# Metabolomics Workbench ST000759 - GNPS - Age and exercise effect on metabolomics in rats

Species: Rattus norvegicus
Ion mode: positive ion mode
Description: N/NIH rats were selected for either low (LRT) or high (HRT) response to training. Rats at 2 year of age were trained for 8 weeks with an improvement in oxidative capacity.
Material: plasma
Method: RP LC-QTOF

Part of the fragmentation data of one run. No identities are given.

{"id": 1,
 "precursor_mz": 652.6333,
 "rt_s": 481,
 "mzs": [55.0592,59.0653,60.0642,88.1063,100.1135,184.0678,262.1274,311.2990,337.2639,355.2650,355.2849,379.2853,463.3992,491.4024,553.2759,575.4880,617.5504,617.6118,634.6044,634.6295,652.6326],
 "intensities": [4,20,5,10,12,4,5,16,27,17,91,11,51,13,7,21,29,22,100,22,91]}

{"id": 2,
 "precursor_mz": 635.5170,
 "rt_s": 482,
 "mzs": [59.0577,59.0657,562.4164,635.5160],
 "intensities": [5,10,13,100]}

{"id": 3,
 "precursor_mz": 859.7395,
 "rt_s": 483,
 "mzs": [184.0727,758.5878,783.6794,794.5330,799.5433,800.5620,801.6859],
 "intensities": [17,3,2,3,3,3,100]}

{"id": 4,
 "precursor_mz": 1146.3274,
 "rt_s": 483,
 "mzs": [221.0961,281.0516,341.0162,341.0302,355.0685,371.1008,415.0368,429.0917,445.1180,503.1071,519.1425,577.1642,820.6537,823.6701,824.6675,835.6678,1111.2557,1111.2953,1146.3243],
 "intensities": [2,3,3,1,12,10,2,8,7,2,2,1,1,3,1,1,2,11,100]}

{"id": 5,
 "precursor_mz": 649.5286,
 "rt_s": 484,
 "mzs": [59.0624,88.1136,263.2640,283.2825,562.3635,562.4016,589.5181,629.6164,631.6127,649.5300],
 "intensities": [9,8,3,1,3,38,1,2,32,100]}

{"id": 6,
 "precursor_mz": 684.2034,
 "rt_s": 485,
 "mzs": [73.0484,147.0657,207.0325,221.0849,267.0013,281.0514,295.1027,324.9877,341.0186,355.0702,400.9850,429.0902,445.1208,475.0073,489.0560,684.2037],
 "intensities": [1,1,2,5,2,3,1,1,19,12,2,28,1,1,1,100]}

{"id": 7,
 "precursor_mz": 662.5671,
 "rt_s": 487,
 "mzs": [203.1793,287.2355,337.2847,341.3071,361.2661,365.3098,627.4863,627.5234,644.6290,644.6541,645.5340,645.5554],
 "intensities": [13,28,11,100,26,6,12,49,12,12,29,40]}

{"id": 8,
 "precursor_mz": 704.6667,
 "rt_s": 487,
 "mzs": [59.0653,143.1518,184.0702,185.0751,264.2719,317.2133,335.2180,336.2241,369.3490,370.3562,704.6685],
 "intensities": [11,2,7,4,1,2,2,3,7,11,100]}

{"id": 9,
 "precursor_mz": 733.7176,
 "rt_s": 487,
 "mzs": [88.1130,133.0872,184.0708,184.0823,262.2613,264.2685,313.2760,314.2905,369.3431,399.3192,400.3352,420.3261,421.3202,436.2784,437.2808,477.3267,548.3188,548.3368,548.3592,553.4686,592.5738,628.6153,646.5955,733.7159],
 "intensities": [19,4,3,2,5,6,5,7,3,4,2,2,7,3,2,2,5,1,2,2,2,13,5,100]}

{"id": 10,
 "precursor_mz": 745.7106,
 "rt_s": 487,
 "mzs": [184.0744,262.2544,264.2688,319.1847,319.1923,369.3580,370.3610,376.2185,463.3406,489.3570,577.5273,604.5716,628.6047,646.6111,685.4354,745.7212],
 "intensities": [13,13,20,4,9,12,4,4,21,14,12,5,100,74,5,49]}

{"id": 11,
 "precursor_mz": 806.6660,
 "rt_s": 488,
 "mzs": [88.1142,184.0728,414.2686,415.2744,416.2776,420.3198,467.3895,601.5310,623.5098,665.5921,747.5055,747.6255,771.6476,789.6528,803.9753,806.6607],
 "intensities": [5,62,5,5,3,4,4,3,5,6,12,7,4,6,4,100]}

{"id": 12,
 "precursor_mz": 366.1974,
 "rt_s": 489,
 "mzs": [88.1143,201.0467,223.1114,246.1023,279.0930,282.1340,366.1974],
 "intensities": [34,16,4,3,100,2,31]}

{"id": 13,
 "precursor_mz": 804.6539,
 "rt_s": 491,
 "mzs": [88.1134,184.0731,185.0770,186.0755,385.2810,413.2665,414.2707,507.4037,575.5055,621.4868,663.5673,744.4457,745.4760,761.5305,769.6260,786.6857,801.9606],
 "intensities": [3,55,10,8,4,93,100,3,4,10,5,2,14,2,3,2,4]}

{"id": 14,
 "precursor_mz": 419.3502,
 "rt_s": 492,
 "mzs": [57.0716,59.0639,71.0840,71.0953,85.1085,88.1120,89.1146,107.0497,121.0268,127.1511,149.0242,149.0618,167.0327,167.0712,275.1686,300.0066,363.1728,402.2016,419.3474],
 "intensities": [7,6,10,2,9,25,2,94,16,24,100,53,26,26,40,12,14,5,77]}

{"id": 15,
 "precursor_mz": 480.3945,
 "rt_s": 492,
 "mzs": [88.1132,89.1161,90.1200,165.0554,264.2711,372.9703,378.2996,411.3115,411.3334,420.3243,450.3341,480.3986],
 "intensities": [81,34,5,2,2,4,2,4,3,26,3,100]}

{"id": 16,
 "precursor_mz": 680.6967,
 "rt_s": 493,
 "mzs": [439.2086,495.2625,551.3221,607.3885,607.4132,663.4525,680.6936],
 "intensities": [5,14,17,22,2,100,13]}

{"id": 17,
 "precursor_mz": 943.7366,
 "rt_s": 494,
 "mzs": [184.0700,413.2646,414.2791,553.4607,576.4988,682.6611,778.6053,838.7100,842.6594,844.7388,854.1239,856.6777,856.7101,925.7427,926.7092,943.7297],
 "intensities": [1,25,1,10,1,2,1,2,4,1,1,2,1,1,1,100]}

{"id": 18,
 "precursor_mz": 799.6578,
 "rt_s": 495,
 "mzs": [149.0227,150.0224,167.0350,168.0372,184.0730,279.1623,280.1664,332.2233,369.3459,391.2849,392.2890,409.3148,466.3618,594.5580,594.5901,616.5618,658.6237,658.6655,700.5615,700.5864,740.4241,740.5508,740.5773,761.5811,764.6401,781.6917,782.5645,782.5997,797.1017,799.6541],
 "intensities": [6,1,2,1,12,3,1,2,1,21,23,1,1,1,1,1,2,1,3,1,2,1,2,1,1,2,1,1,1,100]}

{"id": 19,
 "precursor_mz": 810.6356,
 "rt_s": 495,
 "mzs": [184.0731,627.5303,669.6174,751.5242],
 "intensities": [68,4,100,6]}

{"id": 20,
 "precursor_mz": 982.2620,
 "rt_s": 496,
 "mzs": [223.0625,266.9990,281.0502,297.0824,341.0176,355.0701,371.1010,415.0418,429.0893,445.1180,503.1092,519.1413,521.1292,979.1334,982.2578],
 "intensities": [1,2,4,1,6,14,16,1,8,11,1,3,1,1,100]}

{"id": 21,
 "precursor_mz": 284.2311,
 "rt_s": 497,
 "mzs": [84.0805,85.0417,88.1137,102.0898,102.9700,114.0916,114.9622,115.9630,119.0882,127.0894,141.0676,143.1486,155.0983,161.1000,183.1091,183.1626,199.1776,199.1838,201.1597,225.1188,239.1553,242.1154,242.1477,242.1868,249.1480,249.1897,267.1504,284.2328],
 "intensities": [9,6,100,12,3,5,17,5,13,8,11,8,2,2,25,5,7,32,18,10,13,5,11,3,11,5,11,50]}

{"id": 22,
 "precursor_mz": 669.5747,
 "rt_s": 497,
 "mzs": [59.0624,279.0862,279.1191,279.1490,279.1961,370.3572,413.2621,413.2849,427.3359,651.6364,669.5689],
 "intensities": [11,1,5,2,1,2,2,3,1,2,100]}

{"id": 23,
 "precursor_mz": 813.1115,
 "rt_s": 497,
 "mzs": [184.0727,252.2702,264.2688,282.2785,602.6254,614.6237,616.6447,632.6343,650.6418,794.6879,795.6960],
 "intensities": [2,2,31,3,2,14,3,46,5,100,5]}

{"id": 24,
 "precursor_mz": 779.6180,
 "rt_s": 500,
 "mzs": [59.0629,100.1121,132.1372,184.0744,186.0775,193.0133,221.0477,222.0470,461.2796,462.2987,467.3943,473.3356,474.3371,479.3723,480.3743,482.3928,492.3771,505.3809,506.3789,506.3930,506.4144,578.5219,603.5301,604.5504,655.6282,662.6514,680.6326,721.4862,726.6014,726.6238,743.4653,743.5461,744.6276,744.6762,762.6112,762.6423],
 "intensities": [8,7,4,8,3,4,14,9,3,6,5,13,22,17,25,3,3,12,8,11,4,3,3,4,6,4,5,6,11,3,3,3,100,3,5,24]}

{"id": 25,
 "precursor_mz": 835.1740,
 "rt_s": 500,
 "mzs": [184.0734,614.6284,615.6224,632.6382,633.6409,805.6371,832.5844,835.1753],
 "intensities": [2,2,2,4,2,5,4,100]}

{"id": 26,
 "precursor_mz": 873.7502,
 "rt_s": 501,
 "mzs": [184.0730,786.6036,814.5740,815.7008,837.6873,838.6851,873.7429],
 "intensities": [17,11,3,100,3,2,48]}

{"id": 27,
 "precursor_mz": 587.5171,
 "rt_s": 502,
 "mzs": [59.0624,369.3393,552.5012,587.5157],
 "intensities": [19,5,4,100]}

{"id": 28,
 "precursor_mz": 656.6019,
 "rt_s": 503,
 "mzs": [265.2695,266.2583,281.0170,283.2811,284.2815,300.2962,301.2972,309.0436,319.3075,337.0760,351.1309,354.3786,355.3763,356.2723,383.3209,467.4171,579.3333,579.3586,591.3547,591.3777,609.3790,620.6285,621.4218,621.5573,636.6295,638.6324,639.4391,656.5966],
 "intensities": [2,2,5,4,2,1,2,12,3,3,1,2,2,1,1,1,2,1,1,11,2,8,8,1,2,54,3,100]}

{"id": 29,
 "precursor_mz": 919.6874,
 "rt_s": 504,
 "mzs": [59.0619,184.0706,654.5986,778.5988,778.6286,834.5761,834.6016,834.6542,837.6792,859.6105,889.6207,902.6977,916.6439,919.6876],
 "intensities": [1,1,1,6,3,1,1,1,41,1,1,1,2,100]}

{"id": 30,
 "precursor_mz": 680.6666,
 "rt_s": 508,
 "mzs": [59.0629,369.3537,381.2966,383.3087,463.3896,491.4006,495.2622,551.3306,607.3910,662.6395,663.4529,670.6226,680.6651],
 "intensities": [7,6,3,4,4,3,16,20,21,6,100,3,71]}

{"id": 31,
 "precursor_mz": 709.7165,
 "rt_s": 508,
 "mzs": [59.0648,88.1133,250.2513,264.2684,308.2879,341.2342,369.3407,430.3742,443.3051,586.5992,594.5843,604.6058,608.3956,622.6050,622.6277,664.4625,691.6302,692.4601,692.4768,692.5103,692.5715,709.7163],
 "intensities": [1,25,2,5,2,7,1,3,2,3,2,17,4,4,4,3,1,2,3,1,4,100]}

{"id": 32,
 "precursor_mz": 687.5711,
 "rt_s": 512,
 "mzs": [135.1184,147.1155,161.1337,189.1662,203.1765,219.2132,233.2303,301.2291,319.2270,369.3523,517.4738,533.4238,669.5524,685.3806,687.5760],
 "intensities": [2,3,2,1,2,1,2,2,15,62,2,2,4,2,100]}

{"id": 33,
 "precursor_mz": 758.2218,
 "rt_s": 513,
 "mzs": [147.0654,207.0309,221.0845,266.9992,281.0510,295.1029,324.9905,326.9655,341.0173,355.0705,415.0367,429.0886,475.0058,503.1056,741.1956,758.2221],
 "intensities": [2,2,3,1,18,1,1,2,9,6,6,9,1,14,1,100]}

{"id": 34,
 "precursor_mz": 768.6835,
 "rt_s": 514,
 "mzs": [88.1147,102.1339,184.0735,283.2839,310.3041,310.3179,361.2575,361.2757,495.3977,495.4065,523.4567,551.4951,579.5452,627.5240,651.6511,669.6401,669.6628,709.5206,751.5752,768.6836],
 "intensities": [15,1,5,1,4,4,2,5,2,7,3,2,2,7,9,7,9,1,1,100]}

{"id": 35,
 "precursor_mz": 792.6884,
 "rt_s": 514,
 "mzs": [88.1133,184.0743,467.3732,491.3654,491.3998,493.3864,495.4002,519.3728,519.4105,577.5229,603.5113,603.5444,691.6284,691.6692,732.5247,792.6800],
 "intensities": [16,3,1,2,1,6,1,1,4,2,1,1,1,1,1,100]}

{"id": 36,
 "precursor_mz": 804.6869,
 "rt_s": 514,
 "mzs": [100.1110,184.0737,185.0772,301.1467,302.1408,369.3650,413.2668,414.2686,621.4863,744.5471,744.6207,745.4712,804.6816],
 "intensities": [8,4,2,2,1,1,64,65,6,2,2,3,100]}

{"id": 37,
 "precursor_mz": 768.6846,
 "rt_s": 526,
 "mzs": [88.1125,89.1162,184.0722,282.2811,389.3065,467.3729,495.4020,579.5380,593.5441,627.5187,708.5757,768.6759],
 "intensities": [13,2,1,2,2,16,10,13,1,1,1,100]}

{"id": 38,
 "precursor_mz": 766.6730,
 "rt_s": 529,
 "mzs": [88.1127,581.5428,706.4872,706.5121,766.6710],
 "intensities": [18,1,1,1,100]}

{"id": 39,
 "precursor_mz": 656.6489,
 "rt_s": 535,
 "mzs": [309.0441,325.0476,383.3158,383.3450,411.3488,439.3782,467.3968,467.4122,495.4462,549.2785,579.3246,591.3663,591.3842,608.6414,621.4139,621.4369,621.5812,638.6195,638.6404,639.4368,656.6512],
 "intensities": [1,1,3,1,3,17,1,2,2,1,2,3,1,1,1,1,2,1,2,1,100]}

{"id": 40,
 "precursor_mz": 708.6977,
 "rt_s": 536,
 "mzs": [59.0625,100.1126,264.2694,322.2370,368.3458,369.3557,407.3226,409.3289,409.3676,411.3346,411.3556,435.3500,439.3783,467.4111,547.4799,575.4926,575.5044,603.5381,631.5413,632.6273,650.6614,663.4537,690.6688,706.4539,708.6962],
 "intensities": [11,1,1,1,1,3,1,2,1,1,2,1,1,1,2,1,2,1,2,3,3,3,1,1,100]}
